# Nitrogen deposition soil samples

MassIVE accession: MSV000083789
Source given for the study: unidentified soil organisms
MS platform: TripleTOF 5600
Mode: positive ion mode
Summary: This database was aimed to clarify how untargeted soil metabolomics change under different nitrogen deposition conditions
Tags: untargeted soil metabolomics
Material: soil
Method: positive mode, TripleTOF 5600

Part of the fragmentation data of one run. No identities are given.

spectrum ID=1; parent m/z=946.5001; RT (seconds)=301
peak_mz  Abund
473.3361  10000
665.3812  7114
279.1130  5527
583.3657  5327
665.4010  3794
647.3841  3743
411.1483  2983
569.3646  2632
501.3201  2469
946.4985  2262
357.1215  2085
473.3107  1600
401.2874  1473
225.0791  1104
619.3732  915
583.3381  888
219.1776  544
97.0319  362

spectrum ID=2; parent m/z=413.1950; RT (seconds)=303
peak_mz  Abund
413.1889  10000
367.1719  979
301.1362  788
107.0488  705
208.1181  655
353.1451  640
181.1084  611
330.1777  413
119.0855  372
87.0436  318
81.0700  307
102.1260  229
377.2097  220

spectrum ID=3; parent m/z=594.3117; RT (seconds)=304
peak_mz  Abund
594.3174  10000
377.1894  1082
46.0698  1040
345.1474  1035
259.1201  897
356.0710  789
355.0803  787
69.0353  695
268.0018  684
155.0687  520
327.1462  504

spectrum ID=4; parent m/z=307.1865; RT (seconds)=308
peak_mz  Abund
80.0514  10000
189.0468  1421
125.0432  1155
71.9585  292

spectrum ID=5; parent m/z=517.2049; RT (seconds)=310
peak_mz  Abund
207.0675  10000
177.0530  4320
180.0750  4020
397.0632  3981
301.1559  3467
457.3495  3203
383.0865  2932
301.1369  2600
499.3062  2231
161.0998  1902
141.0708  1780
305.1768  1745
173.0961  1314
471.3037  1084
463.2677  1075
291.0589  852
205.0780  715
203.1529  712
137.0949  585
91.0581  476

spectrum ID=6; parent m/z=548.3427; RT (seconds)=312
peak_mz  Abund
72.0830  10000
86.0978  7334
383.2731  4443
312.2321  2864
185.1326  2646
395.2501  2578
245.1200  2284
171.1486  2120
267.2197  2119
245.1082  2030
74.0552  1953
199.1456  1830
115.0891  1738
284.1891  1639
243.1352  1516
523.3320  1483
227.1001  1466
498.7921  1448
491.7981  1438
490.3020  1436
116.0732  1396
197.1346  1366
185.1636  1323
93.0699  1251
344.1877  1203
143.1183  1163
98.0630  963
169.1330  843

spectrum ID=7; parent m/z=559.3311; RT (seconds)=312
peak_mz  Abund
559.3304  10000
332.2292  3223
86.1002  1094
403.0794  473

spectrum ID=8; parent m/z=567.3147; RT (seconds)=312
peak_mz  Abund
567.3166  10000
558.8118  2149
565.4910  1236
558.3094  1228
549.7951  1219
487.2855  1147
545.8033  910
247.1346  817
545.3167  607
155.0815  485
558.7750  307
72.0825  221

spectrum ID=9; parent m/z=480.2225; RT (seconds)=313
peak_mz  Abund
297.0784  10000
329.1011  5146
162.0698  1372
205.0512  1049
161.0618  620
285.1197  618
325.1687  587
131.0516  559
253.0930  518
193.0630  452
102.0467  411
159.1163  410
219.1384  361
123.1189  361
307.1492  356
462.2608  350
281.0607  341
375.1267  315
367.2895  312
310.1293  287
307.1764  285
194.1249  284
283.0937  274
283.0360  274
270.0974  267
445.2527  258
445.2759  258
431.1842  253

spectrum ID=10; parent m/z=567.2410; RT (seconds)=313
peak_mz  Abund
567.2401  10000
325.1891  258
86.1002  133
325.1744  86

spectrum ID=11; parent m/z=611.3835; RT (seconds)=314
peak_mz  Abund
325.1700  10000
611.3906  4092
307.1589  3594
289.1469  1594
593.3680  754
343.1748  434
291.1812  352
356.0693  291
309.1894  256
575.3550  248

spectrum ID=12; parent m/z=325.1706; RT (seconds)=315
peak_mz  Abund
307.1584  10000
289.1474  4539
325.1682  1936
110.9758  574
163.0461  456
139.0420  399
287.1328  382
265.1422  367
261.1569  243
195.0681  236
223.0994  225
135.0133  218

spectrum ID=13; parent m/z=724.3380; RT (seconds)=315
peak_mz  Abund
724.3299  10000
345.1538  7349
155.0694  7085
707.3070  5688
431.1808  5283
363.1682  3333
535.2285  3311
241.1113  3208
69.0357  2954
259.1178  2800
517.2080  2169
707.2867  2114
327.1431  1438
603.2789  1171
334.2327  1163
517.2376  1085
413.1691  969
173.0789  837
621.2616  792
241.0986  614
291.1712  543
277.1273  529
449.2128  337

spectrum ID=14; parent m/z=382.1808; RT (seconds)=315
peak_mz  Abund
323.1341  10000
322.1302  7710
241.0608  4478
321.1118  3877
318.2157  2573
278.1347  2405
382.1753  2114
267.0710  1768
279.0683  1204
225.1516  1082
281.0858  605
81.0330  324

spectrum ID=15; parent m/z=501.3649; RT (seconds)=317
peak_mz  Abund
262.1792  10000
307.1564  724
264.1954  336
245.0770  323

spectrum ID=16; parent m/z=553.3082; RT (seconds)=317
peak_mz  Abund
240.1973  10000
279.2402  7186
367.2364  4121
121.0246  2365

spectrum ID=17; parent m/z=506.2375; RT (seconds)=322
peak_mz  Abund
323.0897  10000
355.1202  6343
231.0643  4465
337.1075  1710
305.0862  1126
453.3036  1068
195.0334  1050
471.2964  1011
161.0589  1000
179.0693  958
213.0640  941
262.0671  812
131.0444  779
322.0968  771
205.1546  770
193.0550  746
162.0670  729
201.0580  711
116.9677  697
177.0655  667
295.1055  615
147.0437  608
263.0684  581
407.3314  578
187.1423  539
325.1132  517
324.1030  516
279.0987  479

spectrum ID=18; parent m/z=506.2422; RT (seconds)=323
peak_mz  Abund
323.0944  10000
355.1304  6577
231.0657  4243
288.0944  3159
355.1051  2629
179.0725  2490
213.0528  2037
453.3368  1981
201.0508  1979
305.0858  1625
205.1470  667
175.0763  616
95.0818  453

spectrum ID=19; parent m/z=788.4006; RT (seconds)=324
peak_mz  Abund
229.1212  10000
243.1006  3416
753.3788  3005
457.2260  2676
507.2455  2114
211.1133  1364
753.3439  1288
735.3332  1272
771.3608  435
735.3638  424
398.2507  312

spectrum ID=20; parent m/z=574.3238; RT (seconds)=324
peak_mz  Abund
574.3243  10000
565.8008  1333
566.3163  1237
530.8128  898
504.2992  681
566.3536  618
332.1993  474
553.3254  407
538.3139  402
556.8068  307
552.3098  305
530.2825  199
552.8140  153
565.8353  103
565.3011  103
565.3314  103
556.3570  102

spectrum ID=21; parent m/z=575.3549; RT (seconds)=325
peak_mz  Abund
566.8316  10000
189.0904  4813
209.1241  4724
86.0997  4548
105.0714  4545
376.2647  4527
510.2990  4218
302.1807  3651
292.1915  3191
219.1163  2764
376.2806  2716
553.8262  2197
189.1111  1925
126.0562  1573
70.0667  1562
260.1512  1506
292.2144  798
208.1438  673
188.1624  640

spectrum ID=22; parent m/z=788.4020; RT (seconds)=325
peak_mz  Abund
229.1223  10000
788.3933  3872
457.2304  2764
735.3375  2571
527.2444  2374
183.1149  1389
507.2422  1165
153.0716  853
261.1221  836
409.1836  697
387.1813  509
735.3828  467
457.2048  369

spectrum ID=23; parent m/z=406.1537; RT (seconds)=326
peak_mz  Abund
105.0704  10000
106.0732  2881
121.0644  2866
286.0947  2023
166.0368  1947
93.0699  1891
226.0637  1798
185.0118  1515
122.0673  1398
124.9913  1381
98.9753  1263
144.0233  1180
346.1217  1013
69.0353  768
257.0357  753
305.0666  739
213.0664  658
377.0963  621
107.0755  613
94.0737  613
110.9760  583
91.0544  520
389.1938  517
123.0707  457
389.1785  444
245.0315  441
406.1544  436
147.0643  421

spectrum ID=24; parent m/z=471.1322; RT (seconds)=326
peak_mz  Abund
471.1326  10000
425.1325  8389
124.9909  5332
185.0113  2881
98.9756  2484
245.0502  1343
351.0675  972
219.0340  923
110.9773  851
201.0201  839
215.0398  838
231.0229  736
351.0798  706
263.0589  669
94.9808  592
105.0701  497
143.0017  366
305.0605  345
170.9991  328
152.9868  312
275.0623  297
136.9905  275
173.0294  236
155.0025  223
233.0400  219
84.9603  198
167.0018  185
286.1070  182

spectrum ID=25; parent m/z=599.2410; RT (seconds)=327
peak_mz  Abund
286.0968  10000
406.1542  9331
346.1228  9097
226.0673  5708
105.0708  5669
425.1283  2739
166.0392  2310
185.0131  1454
406.6579  1372
257.0359  1305
497.1558  932
377.0990  923
213.0683  811
305.0724  765
153.0400  714
124.9934  668
497.1314  666
144.0255  641
195.1238  612
539.1596  555
147.0807  507
264.0825  485
485.1569  482
204.0529  395
121.0674  392
377.0804  385
158.9933  351
203.0243  340

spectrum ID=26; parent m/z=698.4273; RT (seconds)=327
peak_mz  Abund
294.2430  10000
277.2151  6592
312.2544  5586
295.2295  3960
276.2354  1497
387.1854  792
293.2326  542
259.2019  424
105.0717  423
226.0673  378
161.1406  351
193.1637  262
286.0992  258
212.1672  257
210.1841  237

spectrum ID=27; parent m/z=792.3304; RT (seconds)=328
peak_mz  Abund
388.1845  10000
387.1815  7310
389.1876  6646
105.0711  4709
405.2115  2607
404.2070  1875
406.2130  1682
106.0743  1525
121.0658  1506
267.1238  1447
406.1545  1432
268.1265  917
346.1254  744
122.0696  540
147.0655  519
286.0973  507
269.1301  422
281.1044  350
406.6550  337
599.2382  312
370.1735  304
129.0555  260
226.0682  240
282.1098  238
369.1692  234

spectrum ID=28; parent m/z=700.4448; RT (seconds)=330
peak_mz  Abund
296.2580  10000
279.2320  3608
105.0710  1804
261.2226  1536
387.1776  1272
278.2429  1031
314.2677  844
121.0652  536
243.2115  514
278.2624  509
267.1226  459
196.1774  308
109.1040  280
95.0878  262
113.0972  247
135.1186  213

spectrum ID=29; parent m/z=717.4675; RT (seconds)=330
peak_mz  Abund
387.1806  10000
296.2599  3745
105.0700  3301
404.2050  2289
388.1856  1982
267.1228  1265
121.0648  1256
278.2469  951
405.2102  861
261.2240  757
279.2361  681
314.2653  596
294.2441  576
295.2472  525
409.1754  474
147.0672  346
109.0999  276
169.1240  252
331.2156  222
699.3762  215
369.1685  215
170.1165  212
173.1317  201
172.1346  200

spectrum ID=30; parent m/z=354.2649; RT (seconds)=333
peak_mz  Abund
150.0814  10000
121.0233  501
91.0569  435
77.0416  400

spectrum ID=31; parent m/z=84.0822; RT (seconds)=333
peak_mz  Abund
42.0384  10000
41.0435  1768
43.0584  1484
68.0527  310

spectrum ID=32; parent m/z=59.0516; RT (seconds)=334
peak_mz  Abund
43.0208  10000
42.0156  1071
41.0420  876
59.0515  652
44.0285  444
53.0015  323
52.0021  267

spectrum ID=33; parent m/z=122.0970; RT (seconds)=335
peak_mz  Abund
122.0949  10000
79.0550  3896
77.0398  3079
106.0652  2500
107.0726  1439
53.0416  1199
120.0803  1014
80.0519  880
42.0394  472
81.0703  374
78.0344  367
66.0461  338
105.0695  320
92.0486  299
51.0232  297
41.0448  200
91.0371  198

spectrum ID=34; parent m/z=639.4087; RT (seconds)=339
peak_mz  Abund
621.3953  10000
310.2520  2659
621.3715  1881
379.2699  1470
364.2245  1440
253.1939  1201
215.1357  1107
308.1894  883
293.2134  862
167.1230  325

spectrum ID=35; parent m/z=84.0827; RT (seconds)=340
peak_mz  Abund
42.0372  10000
41.0418  2448
43.0581  1383
68.0503  327
57.9360  303
53.0098  289

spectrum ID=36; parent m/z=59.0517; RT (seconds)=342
peak_mz  Abund
43.0213  10000
59.0510  1272
41.0418  729
42.8914  580
44.0273  512
42.0122  368
53.0048  236
42.0162  213

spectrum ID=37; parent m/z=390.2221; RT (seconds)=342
peak_mz  Abund
173.0791  10000
373.1912  9380
155.0698  6338
133.0633  6104
111.0424  4888
105.0704  4771
107.0478  3730
163.0757  3521
245.1356  3320
373.2074  1639
155.1042  1586
145.0661  1533
80.0523  1519
101.0626  853
141.0271  504
109.0635  443
55.0581  315

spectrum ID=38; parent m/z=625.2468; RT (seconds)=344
peak_mz  Abund
367.1296  10000
453.1651  9262
281.1022  8692
409.1463  7041
294.2489  5972
296.2506  4492
274.2764  4321
607.3736  4289
275.2821  2888
86.0989  2421
350.2078  1629

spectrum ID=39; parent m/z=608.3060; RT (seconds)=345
peak_mz  Abund
373.1317  10000
274.2790  7954
457.1939  5156
323.1006  3467
355.1151  3181
256.2700  2703
608.3104  2379
341.1120  2004
151.0407  1777
203.0835  1718
337.1022  886
335.1257  662
231.0652  550
57.0771  547
341.0959  445
275.2763  400

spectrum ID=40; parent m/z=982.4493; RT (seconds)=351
peak_mz  Abund
982.4546  10000
155.0708  1813
965.4218  1703
517.2325  1181
241.1103  1089
345.1590  776
861.3978  728
689.3279  720
431.1947  648
259.1196  630
689.3025  411
327.1367  401
621.2910  390
363.1647  371
69.0343  325
879.3947  310
965.3868  243
327.1471  236
499.2174  233
431.2217  163
707.2906  139
689.2712  137
277.1364  87
173.0812  69
585.2805  63

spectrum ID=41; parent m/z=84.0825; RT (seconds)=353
peak_mz  Abund
42.0366  10000
43.0574  1321
41.0437  1153
53.0110  375
57.9387  303

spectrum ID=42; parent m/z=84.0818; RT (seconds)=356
peak_mz  Abund
42.0366  10000
41.0399  1357
43.0584  1254
57.9390  556
41.0478  473
68.0508  426
53.9975  360

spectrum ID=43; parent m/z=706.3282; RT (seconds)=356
peak_mz  Abund
706.3331  10000
155.0698  8198
334.2412  5029
69.0350  4705
395.1822  4634
241.1044  4404
290.2694  3284
327.1443  3184
345.1447  2180
334.2892  1686
499.2209  1498
173.0887  1103
413.1765  1022
259.1168  809
334.3011  613
689.3034  440
109.1043  350
334.2208  307
105.0754  172

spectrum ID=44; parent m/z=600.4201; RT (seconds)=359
peak_mz  Abund
290.2654  10000
291.2752  6641
186.2208  3977
119.0843  2216
600.4164  1913
415.2155  1591
135.0778  817
288.2562  795
242.2445  486
242.2601  425
289.3565  266
243.2497  244

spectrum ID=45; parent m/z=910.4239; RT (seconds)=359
peak_mz  Abund
290.2711  10000
910.4319  9648
155.0687  2974
345.1656  2168
241.1109  1920
893.3798  1814
327.1450  1266
517.2232  1008
259.1182  977
535.2302  972
242.2458  908
415.2111  809
463.2177  804
807.3348  796
69.0345  717
438.1957  684
345.1500  651
413.1926  522
689.2795  490
437.1746  488
122.0792  464
603.2349  459
463.2085  452
431.1800  436
119.0859  433
531.2455  430
893.4191  418
875.5624  414

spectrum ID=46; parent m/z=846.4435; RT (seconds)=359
peak_mz  Abund
415.2120  10000
119.0864  2467
432.2398  2227
281.1394  974
135.0811  760
295.1196  305

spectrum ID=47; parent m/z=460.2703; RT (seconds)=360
peak_mz  Abund
119.0869  10000
415.2097  3018
135.0816  2861
460.2713  1333
281.1403  1009
107.0863  983
46.0674  474
215.1450  436
111.0469  308
147.0645  282
69.0357  277
117.0712  273
214.1421  231
129.0567  216
91.0563  203

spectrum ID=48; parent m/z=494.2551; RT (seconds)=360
peak_mz  Abund
80.0517  10000
119.0869  4773
415.2147  1686
135.0822  1145
107.0871  381
281.1389  301

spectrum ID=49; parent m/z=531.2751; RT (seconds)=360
peak_mz  Abund
119.0862  10000
531.2746  1521
133.0655  1375
263.1313  712
397.2036  466
91.0549  363
411.1770  326
80.0508  245
117.0703  244
243.1042  239
307.1209  238
135.0822  237

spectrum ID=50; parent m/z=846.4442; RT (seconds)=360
peak_mz  Abund
415.2101  10000
119.0865  2330
432.2357  2261
281.1393  1110
135.0817  816
397.2001  305
295.1177  279
416.2176  252

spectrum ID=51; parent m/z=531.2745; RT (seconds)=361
peak_mz  Abund
119.0866  10000
531.2722  1521
133.0653  1302
263.1273  906
397.2048  479
411.1777  370
91.0555  339
135.0826  335
261.1229  278
80.0509  224
117.0717  222
235.1496  221
307.1172  203
